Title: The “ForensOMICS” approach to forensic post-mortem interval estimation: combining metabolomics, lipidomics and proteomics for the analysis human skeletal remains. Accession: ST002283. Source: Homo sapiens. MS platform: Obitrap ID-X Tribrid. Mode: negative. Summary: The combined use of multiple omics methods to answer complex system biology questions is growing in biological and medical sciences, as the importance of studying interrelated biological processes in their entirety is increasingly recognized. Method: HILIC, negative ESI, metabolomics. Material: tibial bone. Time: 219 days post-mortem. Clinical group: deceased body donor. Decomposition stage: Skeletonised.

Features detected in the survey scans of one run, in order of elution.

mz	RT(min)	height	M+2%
521.323	2.90	5.8e4	-
650.366	2.90	4.8e4	-
1104.969	2.90	4.5e4	-
1158.599	2.90	4.1e4	-
578.513	2.90	3.6e4	-
608.441	2.90	3.2e4	-
588.835	2.90	3.2e4	-
643.374	2.90	3.1e4	-
612.247	2.90	2.9e4	-
417.284	2.90	2.8e4	-
407.351	2.91	1.0e5	-
731.439	2.91	8.8e4	-
388.305	2.91	7.5e4	-
536.197	2.91	7.0e4	-
643.440	2.91	6.9e4	-
597.393	2.91	4.3e4	-
578.866	2.91	4.3e4	-
617.515	2.91	3.9e4	-
583.213	2.91	3.7e4	-
654.463	2.91	3.6e4	-
620.454	2.91	2.8e4	-
567.086	2.92	1.6e5	29
811.540	2.92	5.1e4	-
607.441	2.94	1.0e5	-
993.568	2.94	4.6e4	-
669.493	2.94	3.5e4	-
452.310	2.94	3.4e4	-
835.165	2.94	3.0e4	-
477.357	2.94	2.8e4	-
467.318	2.95	1.0e5	-
773.375	2.95	6.3e4	-
807.457	2.95	5.5e4	-
479.408	2.95	4.5e4	-
491.248	2.95	3.6e4	-
836.165	2.95	2.7e4	-
479.318	2.96	1.1e5	-
387.095	2.97	7.1e4	19
387.201	2.97	6.3e4	-
569.451	2.97	5.8e4	-
808.459	2.99	3.4e4	-
663.454	2.99	3.3e4	-
983.557	2.99	3.0e4	-
665.508	3.00	1.6e5	12
578.484	3.00	7.6e4	-
637.477	3.00	7.4e4	-
719.494	3.00	4.7e4	-
576.428	3.00	3.5e4	-
491.318	3.01	1.1e5	-
683.483	3.01	3.2e4	-
723.143	3.01	2.9e4	-
611.466	3.02	3.2e4	-
749.465	3.03	4.0e4	-
638.481	3.03	3.2e4	-
445.258	3.04	9.0e4	-
796.458	3.04	5.1e4	-
811.540	3.04	4.8e4	-
835.612	3.04	4.5e4	-
560.346	3.04	4.3e4	-
697.407	3.04	3.0e4	-
515.456	3.05	3.0e4	-
1024.574	3.05	3.0e4	-
397.330	3.06	5.2e4	-
419.351	3.07	8.4e4	-
433.366	3.07	5.0e4	-
632.454	3.08	7.7e4	-
385.330	3.08	4.3e4	-
929.574	3.08	4.2e4	-
465.356	3.08	3.0e4	-
997.573	3.09	1.1e5	48
412.121	3.09	6.5e4	-
463.341	3.09	5.2e4	-
417.335	3.09	4.4e4	-
555.440	3.09	2.9e4	-
495.364	3.09	2.8e4	-
602.444	3.09	2.8e4	-
503.393	3.10	6.1e4	-
1007.600	3.10	4.8e4	-
806.173	3.10	3.7e4	-
621.482	3.10	3.7e4	-
650.865	3.10	3.4e4	-
995.147	3.11	3.2e4	-
516.836	3.11	3.0e4	-
578.382	3.11	2.7e4	-
726.384	3.12	5.4e4	-
684.338	3.12	3.9e4	-
994.579	3.12	3.7e4	-
656.822	3.12	2.7e4	-
772.374	3.12	9.2e4	-
805.173	3.12	6.2e4	-
977.595	3.12	5.5e4	-
967.566	3.12	4.7e4	56
667.462	3.12	4.6e4	-
497.419	3.12	4.3e4	-
527.254	3.12	4.3e4	-
1091.571	3.12	3.1e4	-
898.161	3.12	2.9e4	55
881.170	3.14	6.5e4	68
620.287	3.14	4.2e4	-
725.502	3.14	3.1e4	-
537.227	3.15	1.0e5	54
441.193	3.15	1.0e5	-
655.419	3.15	7.0e4	-
615.243	3.15	6.1e4	-
635.471	3.15	6.0e4	-
506.310	3.15	6.0e4	-
564.246	3.15	5.7e4	-
661.233	3.15	5.1e4	-
634.469	3.15	4.5e4	-
523.300	3.15	3.0e4	-
615.404	3.15	2.9e4	-
586.267	3.15	2.8e4	-
720.489	3.16	9.5e4	-
731.329	3.16	4.7e4	-
397.367	3.16	4.7e4	-
1045.575	3.16	4.2e4	-
407.119	3.16	3.0e4	-
445.219	3.16	3.0e4	-
549.450	3.17	1.2e5	-
559.344	3.17	1.2e5	-
687.594	3.17	4.8e4	-
1055.602	3.17	3.3e4	-
466.328	3.17	3.2e4	-
1047.580	3.17	3.0e4	-
472.238	3.17	3.0e4	-
723.479	3.17	3.0e4	-
485.315	3.18	5.2e4	-
611.323	3.18	4.2e4	-
357.326	3.18	3.0e4	-
446.261	3.18	3.0e4	-
488.321	3.18	2.8e4	-
730.327	3.19	6.7e4	-
573.450	3.19	6.4e4	-
370.273	3.19	5.8e4	-
477.356	3.19	5.0e4	-
1012.591	3.19	4.2e4	-
654.456	3.19	3.2e4	-
451.341	3.20	1.5e5	-
961.575	3.20	8.8e4	-
423.307	3.20	5.3e4	-
490.316	3.20	4.3e4	-
991.799	3.20	3.5e4	-
774.374	3.20	3.3e4	-
737.505	3.20	3.1e4	-
1046.584	3.20	3.1e4	-
1075.569	3.21	6.4e4	-
1121.559	3.21	5.1e4	-
1023.582	3.22	8.7e4	-
729.490	3.22	5.5e4	48
413.325	3.22	4.0e4	-
727.386	3.22	3.4e4	-
853.497	3.22	3.0e4	-
1011.588	3.23	8.7e4	-
1127.639	3.23	7.5e4	25
609.482	3.23	6.4e4	-
540.370	3.23	4.5e4	-
1013.590	3.23	4.1e4	-
756.510	3.23	3.1e4	-
1021.617	3.23	3.1e4	-
993.566	3.23	2.8e4	-
801.506	3.23	2.7e4	-
491.295	3.23	2.7e4	-
1156.627	3.24	9.9e4	-
776.484	3.24	8.8e4	-
1149.599	3.24	7.8e4	-
1024.068	3.24	6.7e4	-
573.202	3.24	5.9e4	-
517.298	3.24	4.7e4	-
1017.816	3.24	3.7e4	-
801.679	3.24	3.1e4	-
571.204	3.25	5.2e4	-
614.443	3.25	3.1e4	-
468.412	3.26	6.0e4	-
661.487	3.26	3.9e4	-
396.289	3.26	2.8e4	-
1155.624	3.27	1.6e5	-
775.481	3.27	1.6e5	-
382.339	3.27	9.1e4	-
746.505	3.27	8.0e4	-
1025.070	3.27	5.4e4	-
751.518	3.27	3.4e4	-
533.422	3.27	3.3e4	-
507.349	3.27	3.0e4	-
383.144	3.27	2.9e4	-
521.325	3.27	2.7e4	-
559.398	3.28	1.1e5	13
621.457	3.28	1.1e5	-
438.271	3.28	5.9e4	-
766.486	3.28	3.7e4	-
511.331	3.28	3.6e4	-
501.145	3.28	2.7e4	-
576.428	3.30	1.4e5	-
739.519	3.30	9.0e4	-
1005.815	3.30	6.9e4	-
973.596	3.30	5.8e4	-
677.431	3.30	5.8e4	-
396.216	3.30	3.8e4	-
795.418	3.30	3.1e4	-
861.559	3.30	2.8e4	-
943.669	3.31	3.8e4	-
729.414	3.31	2.7e4	-
656.415	3.32	8.9e4	-
807.476	3.32	4.8e4	-
724.403	3.32	3.6e4	-
725.405	3.32	3.0e4	-
792.389	3.32	2.9e4	-
635.414	3.33	6.1e4	-
1059.590	3.33	4.6e4	45
974.600	3.33	3.6e4	-
409.367	3.34	1.4e5	-
533.455	3.34	4.2e4	-
849.198	3.35	4.0e4	70
373.043	3.35	3.5e4	-
765.534	3.35	2.9e4	-
760.520	3.36	1.2e5	-
753.535	3.36	1.2e5	-
933.758	3.36	1.1e5	-
1031.830	3.36	4.2e4	-
494.150	3.36	4.1e4	-
1051.598	3.36	3.9e4	-
641.520	3.36	3.8e4	-
787.487	3.36	3.8e4	-
1069.617	3.36	3.6e4	-
528.164	3.36	3.5e4	-
455.351	3.36	3.3e4	-
1071.590	3.36	3.3e4	60
1003.063	3.36	3.2e4	-
651.367	3.36	2.8e4	-
816.522	3.36	2.8e4	-
730.436	3.36	1.4e5	-
451.308	3.36	9.4e4	-
439.282	3.36	9.3e4	-
1037.605	3.36	9.1e4	63
743.506	3.36	5.7e4	-
410.370	3.36	4.8e4	-
396.257	3.36	4.6e4	-
601.374	3.36	4.2e4	-
512.176	3.36	3.5e4	-
395.944	3.36	3.3e4	-
573.498	3.36	2.7e4	-
517.472	3.37	1.4e5	-
438.287	3.37	7.4e4	-
494.358	3.37	7.4e4	-
561.301	3.37	4.9e4	-
541.472	3.37	4.3e4	-
469.127	3.37	4.2e4	-
732.437	3.37	3.6e4	-
422.111	3.37	3.5e4	-
370.159	3.37	3.1e4	-
459.382	3.37	3.0e4	-
806.623	3.37	2.7e4	-
567.533	3.38	1.2e5	-
542.368	3.38	1.1e5	-
733.509	3.38	7.4e4	-
525.377	3.38	6.0e4	-
411.268	3.38	5.8e4	-
592.295	3.38	5.4e4	-
491.313	3.38	5.0e4	-
402.161	3.38	4.9e4	-
639.381	3.38	4.7e4	-
583.213	3.38	4.4e4	-
397.087	3.38	3.6e4	-
887.574	3.38	3.0e4	-
495.439	3.38	3.0e4	-
368.245	3.39	1.4e5	-
515.349	3.39	1.4e5	37
458.877	3.39	1.2e5	-
569.334	3.39	1.1e5	-
521.455	3.39	1.1e5	-
641.104	3.39	1.0e5	44
571.393	3.39	9.3e4	-
627.403	3.39	9.0e4	-
447.346	3.39	8.9e4	-
1021.601	3.39	8.8e4	-
483.326	3.39	8.7e4	-
1047.633	3.39	8.5e4	-
544.419	3.39	7.8e4	-
381.193	3.39	7.6e4	-
772.483	3.39	7.4e4	32
683.421	3.39	7.0e4	-
600.373	3.39	6.4e4	-
606.321	3.39	6.3e4	-
987.615	3.39	6.2e4	-
439.352	3.39	5.9e4	-
983.627	3.39	5.9e4	-
431.191	3.39	5.4e4	-
1026.575	3.39	5.0e4	-
825.556	3.39	4.8e4	-
527.287	3.39	4.8e4	-
707.368	3.39	4.7e4	-
1050.595	3.39	4.4e4	-
689.391	3.39	4.3e4	-
534.282	3.39	4.2e4	-
1157.934	3.39	4.2e4	-
650.366	3.39	4.2e4	-
618.350	3.39	4.1e4	-
451.175	3.39	4.1e4	-
396.846	3.39	4.0e4	-
661.400	3.39	3.9e4	-
731.620	3.39	3.9e4	-
441.279	3.39	3.5e4	-
559.305	3.39	3.4e4	-
624.529	3.39	3.3e4	-
612.389	3.39	3.2e4	-
850.663	3.39	3.1e4	-
549.195	3.39	2.9e4	-
537.200	3.39	2.8e4	-
997.553	3.40	1.5e5	63
641.374	3.40	9.9e4	-
1141.654	3.40	9.8e4	34
482.331	3.40	7.7e4	-
993.656	3.40	7.1e4	-
815.519	3.40	5.9e4	-
688.389	3.40	5.8e4	-
729.623	3.40	5.4e4	-
529.472	3.40	5.4e4	-
468.312	3.40	5.4e4	-
839.572	3.40	4.6e4	-
544.338	3.40	4.5e4	-
692.537	3.40	4.2e4	-
625.259	3.40	4.1e4	-
452.310	3.40	3.6e4	-
757.428	3.40	3.5e4	-
685.169	3.40	3.2e4	-
499.354	3.40	3.1e4	-
962.577	3.40	3.0e4	-
467.303	3.40	3.0e4	-
755.428	3.40	2.8e4	-
731.438	3.41	7.5e4	-
415.232	3.41	6.6e4	-
586.325	3.41	3.2e4	-
602.444	3.42	9.8e4	-
508.363	3.42	9.7e4	-
660.398	3.42	9.3e4	-
509.383	3.42	6.0e4	-
536.197	3.42	5.4e4	-
1193.898	3.42	5.4e4	-
849.661	3.42	4.8e4	-
833.492	3.42	3.9e4	-
702.438	3.42	3.4e4	-
686.429	3.42	3.3e4	-
1111.894	3.42	3.2e4	-
767.655	3.42	2.9e4	-
663.502	3.43	1.4e5	-
947.774	3.43	1.1e5	19
761.523	3.43	6.5e4	-
522.459	3.43	4.6e4	-
1085.604	3.43	4.5e4	-
571.357	3.43	4.0e4	-
1095.634	3.43	3.4e4	-
532.471	3.43	3.1e4	-
1069.598	3.43	3.0e4	-
503.230	3.44	1.2e5	-
381.311	3.44	2.8e4	-
586.420	3.45	3.6e4	-
838.491	3.45	3.5e4	-
1064.620	3.45	3.0e4	-
1099.894	3.45	3.0e4	-
748.521	3.46	1.2e5	-
668.345	3.46	5.3e4	-
366.278	3.46	4.8e4	-
645.399	3.46	4.0e4	-
1181.897	3.47	4.0e4	-
702.514	3.48	1.4e5	15
747.524	3.48	7.0e4	-
697.524	3.48	5.9e4	-
826.492	3.48	2.8e4	-
640.396	3.48	2.8e4	-
575.513	3.48	2.8e4	-
560.433	3.49	1.4e5	-
809.471	3.49	8.3e4	-
768.500	3.49	6.6e4	37
672.446	3.49	5.4e4	-
973.789	3.49	4.5e4	-
526.420	3.49	4.2e4	-
737.496	3.49	3.4e4	-
506.338	3.49	2.7e4	-
387.095	3.50	1.6e5	17
456.346	3.50	1.5e5	-
797.162	3.50	5.4e4	64
547.256	3.51	1.6e5	-
614.443	3.51	1.0e5	-
403.262	3.51	7.1e4	-
480.440	3.51	6.2e4	-
1045.846	3.51	3.9e4	-
519.342	3.51	3.8e4	-
562.482	3.51	3.6e4	-
437.323	3.51	3.5e4	-
404.266	3.51	3.3e4	-
1125.909	3.51	3.3e4	-
661.233	3.51	3.0e4	-
564.246	3.51	3.0e4	-
726.418	3.52	1.6e5	-
794.405	3.52	9.0e4	-
847.506	3.52	6.2e4	-
710.394	3.52	5.2e4	-
998.576	3.52	4.8e4	-
768.186	3.52	3.5e4	-
930.379	3.52	3.3e4	-
720.405	3.52	3.2e4	-
740.434	3.52	2.9e4	-
